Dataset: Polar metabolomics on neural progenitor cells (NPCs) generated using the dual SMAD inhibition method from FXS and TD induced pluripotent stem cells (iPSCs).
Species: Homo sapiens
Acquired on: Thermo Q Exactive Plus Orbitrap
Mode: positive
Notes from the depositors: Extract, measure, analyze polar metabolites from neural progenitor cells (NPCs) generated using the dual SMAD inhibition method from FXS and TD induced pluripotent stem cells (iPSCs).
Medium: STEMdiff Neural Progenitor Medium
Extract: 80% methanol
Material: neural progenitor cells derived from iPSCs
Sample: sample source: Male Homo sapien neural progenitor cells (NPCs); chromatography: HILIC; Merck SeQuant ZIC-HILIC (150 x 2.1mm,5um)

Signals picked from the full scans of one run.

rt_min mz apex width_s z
10.56 194.154 3.6e4 14 -
10.58 710.076 2.7e5 11 -
10.58 828.087 1.0e5 26 -
10.58 621.318 9.0e4 19 -
10.58 709.647 8.4e4 17 -
10.58 217.950 5.7e4 17 -
10.58 710.507 5.4e4 23 -
10.58 297.916 5.0e4 10 -
10.58 172.146 4.8e4 7 -
10.58 356.887 4.0e4 10 -
10.58 273.189 4.0e4 10 -
10.58 115.076 3.6e4 9 -
10.61 262.907 2.2e5 22 -
10.61 330.073 1.4e5 40 -
10.61 260.020 8.8e4 7 -
10.61 204.007 6.1e4 17 -
10.61 105.034 4.3e4 23 -
10.61 192.032 4.2e4 14 -
10.63 621.193 1.1e5 23 2
10.63 322.965 5.1e4 17 -
10.63 322.873 4.8e4 14 -
10.63 277.967 4.6e4 14 -
10.63 257.005 3.9e4 6 -
10.63 175.131 3.5e4 16 -
10.66 467.997 5.6e4 6 -
10.66 206.152 5.1e4 14 -
10.66 137.065 3.8e4 11 -
10.66 114.128 3.7e4 11 -
10.68 827.920 9.6e4 26 -
10.68 241.216 4.1e4 20 -
10.68 174.112 4.1e4 26 -
10.68 173.082 3.9e4 13 -
10.70 162.076 7.3e4 158 -
10.70 590.089 5.9e4 10 -
10.73 248.076 2.5e5 10 -
10.73 657.121 2.0e5 14 -
10.73 70.571 1.0e5 6 -
10.73 212.105 5.7e4 36 -
10.73 111.075 5.6e4 37 -
10.73 146.165 5.2e4 7 -
